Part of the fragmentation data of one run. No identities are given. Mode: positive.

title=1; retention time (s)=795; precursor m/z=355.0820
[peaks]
mass = 73.0506 | rel = 88; mass = 74.0534 | rel = 3; mass = 116.0570 | rel = 4; mass = 178.9711 | rel = 6; mass = 207.0037 | rel = 3; mass = 222.9453 | rel = 21;
mass = 224.9208 | rel = 3; mass = 225.0103 | rel = 4; mass = 250.9753 | rel = 100; mass = 251.9764 | rel = 18; mass = 252.9614 | rel = 41; mass = 253.9523 | rel = 2;
mass = 253.9840 | rel = 2; mass = 254.9335 | rel = 5; mass = 254.9593 | rel = 5; mass = 255.9464 | rel = 3; mass = 267.0081 | rel = 79; mass = 268.0087 | rel = 14;
mass = 268.9925 | rel = 40; mass = 270.9686 | rel = 2; mass = 286.0198 | rel = 2; mass = 312.3311 | rel = 3; mass = 313.3426 | rel = 13; mass = 314.3351 | rel = 3
//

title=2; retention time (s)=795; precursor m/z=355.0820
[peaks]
mass = 73.0507 | rel = 84; mass = 74.0511 | rel = 11; mass = 88.0257 | rel = 3; mass = 116.1105 | rel = 3; mass = 165.9799 | rel = 3; mass = 166.9938 | rel = 2;
mass = 178.9671 | rel = 4; mass = 207.0089 | rel = 3; mass = 222.9427 | rel = 15; mass = 224.9187 | rel = 2; mass = 250.9760 | rel = 95; mass = 251.9739 | rel = 22;
mass = 252.9635 | rel = 37; mass = 253.9570 | rel = 8; mass = 254.9426 | rel = 8; mass = 256.9391 | rel = 3; mass = 267.0070 | rel = 100; mass = 268.0047 | rel = 16;
mass = 268.9919 | rel = 26; mass = 269.9884 | rel = 6; mass = 270.9817 | rel = 6; mass = 285.0182 | rel = 3; mass = 312.3354 | rel = 3; mass = 313.3397 | rel = 24
//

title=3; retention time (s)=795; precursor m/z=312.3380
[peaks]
mass = 71.0904 | rel = 1; mass = 72.0487 | rel = 5; mass = 95.0902 | rel = 1; mass = 100.0789 | rel = 2; mass = 102.0954 | rel = 6; mass = 114.0964 | rel = 1;
mass = 116.1120 | rel = 10; mass = 130.1278 | rel = 3; mass = 144.1440 | rel = 1; mass = 312.3354 | rel = 100
//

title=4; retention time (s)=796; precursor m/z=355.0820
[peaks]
mass = 73.0507 | rel = 73; mass = 74.0515 | rel = 4; mass = 88.0222 | rel = 3; mass = 91.0539 | rel = 2; mass = 116.0564 | rel = 4; mass = 116.1111 | rel = 2;
mass = 178.9680 | rel = 7; mass = 207.0070 | rel = 4; mass = 222.9446 | rel = 13; mass = 223.9448 | rel = 3; mass = 224.9194 | rel = 3; mass = 250.9766 | rel = 100;
mass = 251.9776 | rel = 17; mass = 252.9587 | rel = 40; mass = 253.9591 | rel = 5; mass = 254.9342 | rel = 9; mass = 254.9534 | rel = 3; mass = 256.9149 | rel = 4;
mass = 267.0082 | rel = 65; mass = 268.0066 | rel = 17; mass = 268.9897 | rel = 26; mass = 269.9850 | rel = 8; mass = 270.9727 | rel = 3; mass = 285.0231 | rel = 3;
mass = 312.3387 | rel = 3; mass = 313.3399 | rel = 27; mass = 314.3429 | rel = 5
//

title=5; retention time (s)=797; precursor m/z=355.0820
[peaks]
mass = 73.0505 | rel = 100; mass = 74.0517 | rel = 5; mass = 116.0558 | rel = 3; mass = 178.9721 | rel = 6; mass = 206.9982 | rel = 4; mass = 222.9453 | rel = 13;
mass = 223.9477 | rel = 2; mass = 240.9547 | rel = 5; mass = 250.9770 | rel = 96; mass = 251.9765 | rel = 12; mass = 252.9580 | rel = 36; mass = 252.9766 | rel = 20;
mass = 253.9561 | rel = 12; mass = 254.9316 | rel = 5; mass = 254.9519 | rel = 6; mass = 255.9292 | rel = 2; mass = 256.9206 | rel = 3; mass = 267.0082 | rel = 95;
mass = 268.0089 | rel = 22; mass = 268.9872 | rel = 19; mass = 269.0107 | rel = 10; mass = 269.9892 | rel = 7; mass = 270.9682 | rel = 3; mass = 272.9729 | rel = 3;
mass = 312.3364 | rel = 6; mass = 313.3370 | rel = 33; mass = 314.3357 | rel = 3
//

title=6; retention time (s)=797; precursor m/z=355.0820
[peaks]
mass = 73.0507 | rel = 99; mass = 74.0505 | rel = 10; mass = 75.0506 | rel = 3; mass = 88.0269 | rel = 6; mass = 99.0618 | rel = 4; mass = 116.0558 | rel = 3;
mass = 116.1110 | rel = 4; mass = 178.9696 | rel = 5; mass = 192.9890 | rel = 2; mass = 207.0016 | rel = 3; mass = 222.9423 | rel = 15; mass = 224.9282 | rel = 2;
mass = 250.9751 | rel = 100; mass = 251.9738 | rel = 21; mass = 252.9531 | rel = 30; mass = 252.9743 | rel = 24; mass = 253.9591 | rel = 8; mass = 254.9314 | rel = 9;
mass = 254.9514 | rel = 4; mass = 255.9395 | rel = 3; mass = 267.0084 | rel = 80; mass = 268.0044 | rel = 25; mass = 268.9899 | rel = 25; mass = 269.0095 | rel = 7;
mass = 269.9778 | rel = 2; mass = 270.9832 | rel = 7; mass = 312.3310 | rel = 4; mass = 313.3391 | rel = 26
//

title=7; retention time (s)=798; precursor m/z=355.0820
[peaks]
mass = 73.0508 | rel = 70; mass = 74.0535 | rel = 5; mass = 75.0484 | rel = 2; mass = 166.9900 | rel = 3; mass = 178.9704 | rel = 8; mass = 194.9716 | rel = 2;
mass = 206.9977 | rel = 2; mass = 207.0126 | rel = 3; mass = 222.9426 | rel = 11; mass = 224.9365 | rel = 3; mass = 250.9762 | rel = 100; mass = 251.9787 | rel = 12;
mass = 252.9566 | rel = 38; mass = 253.9541 | rel = 5; mass = 254.9362 | rel = 8; mass = 267.0093 | rel = 63; mass = 268.0088 | rel = 14; mass = 268.9910 | rel = 37;
mass = 269.9797 | rel = 2; mass = 270.9748 | rel = 3; mass = 285.0204 | rel = 6; mass = 286.0273 | rel = 4; mass = 312.3361 | rel = 4; mass = 313.3393 | rel = 20;
mass = 314.3419 | rel = 3; mass = 323.0175 | rel = 3
//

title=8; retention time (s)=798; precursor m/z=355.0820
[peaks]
mass = 73.0506 | rel = 100; mass = 74.0511 | rel = 7; mass = 75.0480 | rel = 3; mass = 166.9915 | rel = 5; mass = 168.9959 | rel = 3; mass = 178.9717 | rel = 4;
mass = 193.9921 | rel = 3; mass = 207.0033 | rel = 7; mass = 222.9455 | rel = 18; mass = 224.9187 | rel = 6; mass = 250.9770 | rel = 100; mass = 251.9757 | rel = 27;
mass = 252.9600 | rel = 46; mass = 252.9799 | rel = 13; mass = 253.9586 | rel = 3; mass = 253.9737 | rel = 4; mass = 254.9324 | rel = 8; mass = 254.9536 | rel = 6;
mass = 255.9308 | rel = 4; mass = 256.9158 | rel = 3; mass = 267.0091 | rel = 91; mass = 268.0086 | rel = 27; mass = 268.9924 | rel = 35; mass = 270.9887 | rel = 2;
mass = 285.0193 | rel = 5; mass = 313.3393 | rel = 23; mass = 314.3339 | rel = 3; mass = 324.9939 | rel = 2
//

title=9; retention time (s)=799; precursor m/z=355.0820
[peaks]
mass = 69.0745 | rel = 3; mass = 73.0513 | rel = 86; mass = 75.0289 | rel = 4; mass = 88.0272 | rel = 6; mass = 99.0644 | rel = 7; mass = 116.0584 | rel = 5;
mass = 194.9919 | rel = 2; mass = 207.0050 | rel = 5; mass = 207.0458 | rel = 4; mass = 222.9397 | rel = 22; mass = 224.9444 | rel = 3; mass = 225.1310 | rel = 3;
mass = 240.9601 | rel = 18; mass = 250.9758 | rel = 100; mass = 251.9765 | rel = 30; mass = 252.9607 | rel = 56; mass = 253.9502 | rel = 11; mass = 254.9391 | rel = 20;
mass = 254.9578 | rel = 4; mass = 256.9290 | rel = 3; mass = 267.0094 | rel = 71; mass = 268.0091 | rel = 15; mass = 268.9860 | rel = 31; mass = 269.0055 | rel = 10;
mass = 269.9933 | rel = 7; mass = 285.0183 | rel = 7; mass = 313.3387 | rel = 15; mass = 323.0272 | rel = 2
//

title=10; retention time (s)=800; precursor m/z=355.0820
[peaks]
mass = 67.0592 | rel = 4; mass = 73.0504 | rel = 81; mass = 74.0506 | rel = 9; mass = 88.0266 | rel = 5; mass = 165.9831 | rel = 5; mass = 166.9886 | rel = 4;
mass = 174.1073 | rel = 5; mass = 205.0259 | rel = 3; mass = 207.0077 | rel = 3; mass = 222.9445 | rel = 23; mass = 224.9271 | rel = 13; mass = 240.9583 | rel = 5;
mass = 250.9762 | rel = 100; mass = 251.9768 | rel = 18; mass = 252.9615 | rel = 46; mass = 253.9591 | rel = 11; mass = 254.9299 | rel = 6; mass = 255.9359 | rel = 5;
mass = 267.0089 | rel = 74; mass = 267.1170 | rel = 6; mass = 268.0113 | rel = 15; mass = 268.9853 | rel = 36; mass = 269.9955 | rel = 7; mass = 270.9937 | rel = 5;
mass = 273.9584 | rel = 4; mass = 285.0193 | rel = 6; mass = 313.3409 | rel = 16; mass = 323.0332 | rel = 3
//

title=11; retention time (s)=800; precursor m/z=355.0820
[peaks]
mass = 73.0496 | rel = 98; mass = 73.0871 | rel = 4; mass = 74.0520 | rel = 7; mass = 75.0516 | rel = 8; mass = 87.0501 | rel = 5; mass = 88.0264 | rel = 5;
mass = 99.0670 | rel = 5; mass = 116.0560 | rel = 10; mass = 131.1330 | rel = 4; mass = 181.9607 | rel = 7; mass = 206.9938 | rel = 10; mass = 222.9442 | rel = 13;
mass = 223.9410 | rel = 7; mass = 240.9553 | rel = 6; mass = 250.9761 | rel = 100; mass = 251.9756 | rel = 27; mass = 252.9510 | rel = 39; mass = 252.9756 | rel = 9;
mass = 253.9572 | rel = 4; mass = 254.9390 | rel = 4; mass = 256.9090 | rel = 4; mass = 267.0070 | rel = 75; mass = 268.0115 | rel = 17; mass = 268.9846 | rel = 31;
mass = 269.0050 | rel = 15; mass = 269.9823 | rel = 5; mass = 323.0193 | rel = 4; mass = 324.9888 | rel = 7
//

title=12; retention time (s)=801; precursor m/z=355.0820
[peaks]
mass = 73.0508 | rel = 100; mass = 74.0509 | rel = 6; mass = 75.0286 | rel = 5; mass = 81.0726 | rel = 2; mass = 85.0517 | rel = 3; mass = 88.0262 | rel = 6;
mass = 166.9910 | rel = 3; mass = 178.9711 | rel = 5; mass = 194.9668 | rel = 3; mass = 200.2255 | rel = 2; mass = 222.9464 | rel = 11; mass = 223.9481 | rel = 3;
mass = 224.9100 | rel = 2; mass = 224.9350 | rel = 7; mass = 250.9773 | rel = 87; mass = 251.9646 | rel = 10; mass = 251.9917 | rel = 5; mass = 252.9576 | rel = 41;
mass = 253.9576 | rel = 10; mass = 254.9445 | rel = 10; mass = 267.0102 | rel = 50; mass = 268.0091 | rel = 16; mass = 268.9836 | rel = 17; mass = 269.0120 | rel = 13;
mass = 270.9589 | rel = 9; mass = 286.0130 | rel = 7; mass = 288.0134 | rel = 2; mass = 324.9905 | rel = 14
//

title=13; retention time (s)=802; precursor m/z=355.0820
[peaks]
mass = 73.0507 | rel = 77; mass = 74.0501 | rel = 13; mass = 161.0208 | rel = 3; mass = 166.9881 | rel = 3; mass = 178.9730 | rel = 3; mass = 192.9868 | rel = 4;
mass = 200.9762 | rel = 4; mass = 207.0104 | rel = 4; mass = 209.0205 | rel = 5; mass = 222.9460 | rel = 10; mass = 223.9502 | rel = 5; mass = 238.9354 | rel = 3;
mass = 240.9557 | rel = 3; mass = 250.9754 | rel = 100; mass = 251.9758 | rel = 28; mass = 252.9554 | rel = 33; mass = 253.0185 | rel = 3; mass = 253.9559 | rel = 10;
mass = 256.9132 | rel = 4; mass = 267.0060 | rel = 72; mass = 268.0072 | rel = 30; mass = 268.9831 | rel = 7; mass = 269.0024 | rel = 17; mass = 269.9870 | rel = 10;
mass = 270.9828 | rel = 6; mass = 294.9471 | rel = 3; mass = 313.3379 | rel = 5; mass = 325.0038 | rel = 6
//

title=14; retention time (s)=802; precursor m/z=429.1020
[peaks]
mass = 73.0508 | rel = 55; mass = 74.0520 | rel = 5; mass = 147.0713 | rel = 97; mass = 148.0717 | rel = 9; mass = 149.0505 | rel = 41; mass = 150.0526 | rel = 5;
mass = 151.0529 | rel = 4; mass = 191.0063 | rel = 4; mass = 207.0384 | rel = 11; mass = 208.0416 | rel = 4; mass = 209.0135 | rel = 3; mass = 212.2428 | rel = 29;
mass = 225.0553 | rel = 4; mass = 228.2339 | rel = 3; mass = 230.2550 | rel = 100; mass = 231.2585 | rel = 19; mass = 324.9964 | rel = 40; mass = 325.9994 | rel = 9;
mass = 326.9904 | rel = 17; mass = 328.0009 | rel = 3; mass = 341.0297 | rel = 17; mass = 342.0337 | rel = 8; mass = 343.0208 | rel = 4; mass = 400.1299 | rel = 4;
mass = 401.1459 | rel = 8; mass = 402.1494 | rel = 3; mass = 415.1582 | rel = 65; mass = 416.1661 | rel = 15
//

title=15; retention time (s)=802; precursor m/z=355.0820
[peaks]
mass = 73.0508 | rel = 90; mass = 74.0500 | rel = 4; mass = 88.0212 | rel = 4; mass = 88.0326 | rel = 2; mass = 116.0553 | rel = 6; mass = 179.9700 | rel = 3;
mass = 199.9639 | rel = 3; mass = 207.0027 | rel = 5; mass = 222.9449 | rel = 15; mass = 223.9407 | rel = 3; mass = 224.9436 | rel = 4; mass = 238.9371 | rel = 3;
mass = 250.9738 | rel = 100; mass = 251.9623 | rel = 4; mass = 251.9775 | rel = 15; mass = 252.9563 | rel = 33; mass = 252.9805 | rel = 11; mass = 253.9598 | rel = 7;
mass = 254.9383 | rel = 14; mass = 267.0075 | rel = 63; mass = 268.0064 | rel = 17; mass = 268.9884 | rel = 25; mass = 269.9863 | rel = 3; mass = 270.0153 | rel = 4;
mass = 270.9806 | rel = 5; mass = 285.0253 | rel = 3; mass = 324.9962 | rel = 13; mass = 325.9905 | rel = 4
//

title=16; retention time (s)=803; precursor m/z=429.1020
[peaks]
mass = 73.0507 | rel = 66; mass = 74.0517 | rel = 10; mass = 85.1022 | rel = 3; mass = 131.0382 | rel = 5; mass = 147.0710 | rel = 100; mass = 148.0722 | rel = 9;
mass = 149.0502 | rel = 49; mass = 150.0536 | rel = 10; mass = 151.0469 | rel = 8; mass = 191.0063 | rel = 7; mass = 207.0378 | rel = 27; mass = 208.0423 | rel = 6;
mass = 209.0225 | rel = 3; mass = 212.2432 | rel = 14; mass = 225.0430 | rel = 5; mass = 230.2540 | rel = 48; mass = 231.2574 | rel = 9; mass = 324.9953 | rel = 57;
mass = 325.9999 | rel = 20; mass = 326.9744 | rel = 5; mass = 327.0001 | rel = 5; mass = 327.9867 | rel = 4; mass = 341.0289 | rel = 28; mass = 342.0293 | rel = 5;
mass = 401.1447 | rel = 4; mass = 415.1563 | rel = 41; mass = 416.1620 | rel = 10; mass = 416.1990 | rel = 3
//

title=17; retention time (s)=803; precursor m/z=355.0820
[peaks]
mass = 73.0506 | rel = 100; mass = 74.0493 | rel = 4; mass = 75.0476 | rel = 3; mass = 116.0582 | rel = 6; mass = 161.1358 | rel = 2; mass = 178.9761 | rel = 2;
mass = 207.0033 | rel = 4; mass = 222.9414 | rel = 7; mass = 223.9424 | rel = 2; mass = 240.9626 | rel = 2; mass = 241.9431 | rel = 3; mass = 250.9754 | rel = 93;
mass = 251.9775 | rel = 12; mass = 252.9583 | rel = 59; mass = 254.9333 | rel = 10; mass = 255.9208 | rel = 2; mass = 267.0082 | rel = 66; mass = 268.0064 | rel = 19;
mass = 268.9845 | rel = 15; mass = 269.0074 | rel = 16; mass = 269.0901 | rel = 5; mass = 269.9945 | rel = 3; mass = 270.9672 | rel = 3; mass = 285.0160 | rel = 5;
mass = 325.0000 | rel = 13; mass = 325.9954 | rel = 5; mass = 326.9961 | rel = 2; mass = 341.0393 | rel = 4
//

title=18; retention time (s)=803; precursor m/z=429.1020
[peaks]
mass = 73.0515 | rel = 58; mass = 74.0498 | rel = 3; mass = 95.0908 | rel = 3; mass = 131.0387 | rel = 7; mass = 147.0708 | rel = 100; mass = 148.0719 | rel = 8;
mass = 149.0513 | rel = 51; mass = 150.0530 | rel = 5; mass = 207.0412 | rel = 28; mass = 208.0446 | rel = 3; mass = 209.0307 | rel = 3; mass = 212.2411 | rel = 12;
mass = 225.0459 | rel = 4; mass = 230.2568 | rel = 51; mass = 231.2583 | rel = 7; mass = 324.9960 | rel = 38; mass = 325.9957 | rel = 13; mass = 326.9706 | rel = 5;
mass = 326.9963 | rel = 9; mass = 327.9770 | rel = 5; mass = 328.0081 | rel = 3; mass = 341.0294 | rel = 26; mass = 342.0306 | rel = 8; mass = 343.0247 | rel = 4;
mass = 401.1444 | rel = 5; mass = 415.1578 | rel = 24; mass = 416.1440 | rel = 4; mass = 416.1617 | rel = 14
//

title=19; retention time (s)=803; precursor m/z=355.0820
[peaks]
mass = 73.0511 | rel = 93; mass = 74.0542 | rel = 6; mass = 83.0932 | rel = 6; mass = 88.0279 | rel = 6; mass = 97.0504 | rel = 4; mass = 116.0591 | rel = 8;
mass = 122.0094 | rel = 4; mass = 165.9834 | rel = 4; mass = 166.9962 | rel = 4; mass = 178.9773 | rel = 5; mass = 207.0009 | rel = 4; mass = 222.9424 | rel = 24;
mass = 223.9513 | rel = 5; mass = 240.9571 | rel = 4; mass = 250.9767 | rel = 100; mass = 251.9758 | rel = 23; mass = 252.9609 | rel = 57; mass = 253.9516 | rel = 5;
mass = 254.9431 | rel = 23; mass = 255.9146 | rel = 3; mass = 267.0078 | rel = 92; mass = 268.0132 | rel = 16; mass = 268.9927 | rel = 18; mass = 269.9925 | rel = 9;
mass = 270.9642 | rel = 5; mass = 285.0223 | rel = 8; mass = 288.0180 | rel = 4; mass = 324.9965 | rel = 12
//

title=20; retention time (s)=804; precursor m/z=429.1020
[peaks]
mass = 73.0505 | rel = 58; mass = 83.0919 | rel = 6; mass = 93.0720 | rel = 4; mass = 109.1089 | rel = 4; mass = 131.0386 | rel = 7; mass = 135.1215 | rel = 5;
mass = 147.0704 | rel = 100; mass = 148.0705 | rel = 24; mass = 149.0514 | rel = 79; mass = 150.0503 | rel = 10; mass = 207.0387 | rel = 28; mass = 209.0181 | rel = 10;
mass = 212.2450 | rel = 15; mass = 230.2560 | rel = 71; mass = 231.2580 | rel = 10; mass = 324.9960 | rel = 70; mass = 325.9966 | rel = 16; mass = 326.9662 | rel = 4;
mass = 326.9791 | rel = 6; mass = 326.9942 | rel = 10; mass = 327.0069 | rel = 4; mass = 341.0284 | rel = 37; mass = 342.0197 | rel = 11; mass = 386.9613 | rel = 5;
mass = 401.1401 | rel = 18; mass = 415.1584 | rel = 40; mass = 416.1612 | rel = 17; mass = 417.1669 | rel = 5
//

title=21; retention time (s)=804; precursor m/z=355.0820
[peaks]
mass = 73.0504 | rel = 55; mass = 75.0460 | rel = 4; mass = 85.0497 | rel = 6; mass = 88.0274 | rel = 8; mass = 116.0590 | rel = 6; mass = 152.9726 | rel = 6;
mass = 165.9776 | rel = 5; mass = 166.9985 | rel = 8; mass = 178.9749 | rel = 12; mass = 209.0400 | rel = 4; mass = 222.9456 | rel = 12; mass = 224.9373 | rel = 4;
mass = 225.0188 | rel = 6; mass = 240.9577 | rel = 4; mass = 250.9747 | rel = 100; mass = 251.9759 | rel = 26; mass = 252.9361 | rel = 11; mass = 252.9626 | rel = 58;
mass = 253.9610 | rel = 12; mass = 254.9394 | rel = 6; mass = 256.9361 | rel = 8; mass = 267.0076 | rel = 79; mass = 268.0087 | rel = 23; mass = 268.9774 | rel = 7;
mass = 269.0005 | rel = 34; mass = 269.9844 | rel = 6; mass = 324.9915 | rel = 13; mass = 325.9903 | rel = 3
//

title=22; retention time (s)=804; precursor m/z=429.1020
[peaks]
mass = 73.0503 | rel = 66; mass = 74.0506 | rel = 6; mass = 77.0435 | rel = 4; mass = 85.1096 | rel = 7; mass = 89.0623 | rel = 4; mass = 131.0405 | rel = 7;
mass = 147.0710 | rel = 100; mass = 148.0712 | rel = 19; mass = 149.0494 | rel = 32; mass = 149.0682 | rel = 8; mass = 151.0426 | rel = 4; mass = 195.0096 | rel = 4;
mass = 207.0412 | rel = 24; mass = 208.0473 | rel = 4; mass = 209.0199 | rel = 7; mass = 212.2467 | rel = 16; mass = 230.2565 | rel = 71; mass = 311.2905 | rel = 5;
mass = 324.9932 | rel = 44; mass = 325.9957 | rel = 17; mass = 326.9882 | rel = 20; mass = 327.0072 | rel = 7; mass = 341.0138 | rel = 6; mass = 341.0306 | rel = 11;
mass = 343.0209 | rel = 8; mass = 401.1423 | rel = 4; mass = 415.1585 | rel = 53; mass = 416.1658 | rel = 22
//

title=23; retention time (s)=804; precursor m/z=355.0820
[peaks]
mass = 73.0511 | rel = 94; mass = 74.0510 | rel = 7; mass = 81.0730 | rel = 7; mass = 88.0303 | rel = 8; mass = 88.0779 | rel = 7; mass = 116.0589 | rel = 25;
mass = 148.0255 | rel = 6; mass = 186.1905 | rel = 8; mass = 206.9987 | rel = 12; mass = 222.9398 | rel = 21; mass = 238.9266 | rel = 13; mass = 250.9757 | rel = 100;
mass = 251.9792 | rel = 6; mass = 252.9494 | rel = 13; mass = 252.9749 | rel = 6; mass = 253.9550 | rel = 14; mass = 254.9242 | rel = 9; mass = 254.9425 | rel = 10;
mass = 256.1668 | rel = 6; mass = 256.9301 | rel = 6; mass = 267.0056 | rel = 63; mass = 268.0089 | rel = 21; mass = 268.9914 | rel = 32; mass = 285.0188 | rel = 7;
mass = 287.9036 | rel = 9; mass = 322.9176 | rel = 6; mass = 324.9868 | rel = 18; mass = 326.9733 | rel = 15
//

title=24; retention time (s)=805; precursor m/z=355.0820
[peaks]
mass = 73.0512 | rel = 100; mass = 87.0305 | rel = 11; mass = 88.0810 | rel = 7; mass = 95.0885 | rel = 11; mass = 97.0585 | rel = 24; mass = 100.0692 | rel = 8;
mass = 102.0948 | rel = 13; mass = 116.0579 | rel = 31; mass = 165.9875 | rel = 7; mass = 166.9895 | rel = 7; mass = 178.9777 | rel = 8; mass = 186.1927 | rel = 28;
mass = 186.2039 | rel = 6; mass = 187.1964 | rel = 11; mass = 222.9362 | rel = 11; mass = 250.9787 | rel = 96; mass = 251.9779 | rel = 38; mass = 252.9347 | rel = 8;
mass = 252.9661 | rel = 50; mass = 253.9578 | rel = 12; mass = 264.0157 | rel = 6; mass = 267.0114 | rel = 75; mass = 268.0155 | rel = 13; mass = 268.9858 | rel = 11;
mass = 285.0155 | rel = 9; mass = 304.9002 | rel = 9; mass = 324.9996 | rel = 20; mass = 326.9773 | rel = 17
//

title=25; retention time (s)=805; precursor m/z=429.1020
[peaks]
mass = 73.0523 | rel = 33; mass = 74.0539 | rel = 5; mass = 81.0747 | rel = 5; mass = 82.0787 | rel = 5; mass = 93.0746 | rel = 10; mass = 95.0906 | rel = 10;
mass = 97.0704 | rel = 5; mass = 121.1097 | rel = 5; mass = 131.0431 | rel = 9; mass = 133.0027 | rel = 6; mass = 147.0719 | rel = 100; mass = 149.0513 | rel = 13;
mass = 175.1164 | rel = 12; mass = 191.0088 | rel = 11; mass = 207.0418 | rel = 20; mass = 212.2380 | rel = 16; mass = 213.2564 | rel = 5; mass = 225.0461 | rel = 10;
mass = 230.2562 | rel = 54; mass = 231.2581 | rel = 9; mass = 267.0019 | rel = 9; mass = 324.9979 | rel = 26; mass = 325.9908 | rel = 10; mass = 326.9752 | rel = 9;
mass = 327.9831 | rel = 10; mass = 341.0280 | rel = 11; mass = 415.1552 | rel = 67; mass = 416.1674 | rel = 28
//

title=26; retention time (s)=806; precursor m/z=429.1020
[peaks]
mass = 69.0739 | rel = 15; mass = 73.0420 | rel = 30; mass = 73.0518 | rel = 45; mass = 81.0759 | rel = 18; mass = 95.0886 | rel = 24; mass = 97.1115 | rel = 12;
mass = 107.0899 | rel = 15; mass = 109.1016 | rel = 38; mass = 131.0351 | rel = 13; mass = 147.0725 | rel = 93; mass = 148.0724 | rel = 33; mass = 149.0538 | rel = 46;
mass = 191.0081 | rel = 11; mass = 207.0392 | rel = 54; mass = 212.2433 | rel = 14; mass = 230.2561 | rel = 78; mass = 231.2550 | rel = 10; mass = 240.2368 | rel = 10;
mass = 285.2773 | rel = 9; mass = 324.9979 | rel = 52; mass = 325.0132 | rel = 10; mass = 326.9752 | rel = 52; mass = 342.0317 | rel = 27; mass = 343.0262 | rel = 11;
mass = 401.1466 | rel = 11; mass = 415.1358 | rel = 34; mass = 415.1584 | rel = 100; mass = 416.1687 | rel = 44
//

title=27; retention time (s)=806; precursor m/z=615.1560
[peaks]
mass = 73.0505 | rel = 1; mass = 149.0688 | rel = 1; mass = 223.0868 | rel = 1; mass = 269.0036 | rel = 1; mass = 283.0611 | rel = 1; mass = 285.0531 | rel = 1;
mass = 615.1566 | rel = 100
//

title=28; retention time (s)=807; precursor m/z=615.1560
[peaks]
mass = 147.0700 | rel = 1; mass = 151.0403 | rel = 1; mass = 267.0071 | rel = 1; mass = 269.0074 | rel = 1; mass = 270.0040 | rel = 1; mass = 271.0015 | rel = 1;
mass = 283.0594 | rel = 1; mass = 615.1559 | rel = 100
//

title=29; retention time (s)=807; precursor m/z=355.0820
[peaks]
mass = 73.0523 | rel = 4; mass = 88.0803 | rel = 23; mass = 95.0896 | rel = 4; mass = 97.0560 | rel = 6; mass = 99.0686 | rel = 5; mass = 102.0965 | rel = 16;
mass = 116.0588 | rel = 3; mass = 116.1124 | rel = 7; mass = 130.1288 | rel = 2; mass = 166.9922 | rel = 4; mass = 168.1828 | rel = 2; mass = 186.1921 | rel = 100;
mass = 186.2299 | rel = 6; mass = 187.1935 | rel = 11; mass = 242.2574 | rel = 2; mass = 250.9793 | rel = 6; mass = 252.9618 | rel = 7; mass = 267.0106 | rel = 3;
mass = 268.0079 | rel = 6; mass = 269.9816 | rel = 2
//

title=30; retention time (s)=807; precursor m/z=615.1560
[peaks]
mass = 269.0055 | rel = 1; mass = 270.0096 | rel = 1; mass = 284.0707 | rel = 1; mass = 615.1578 | rel = 100
//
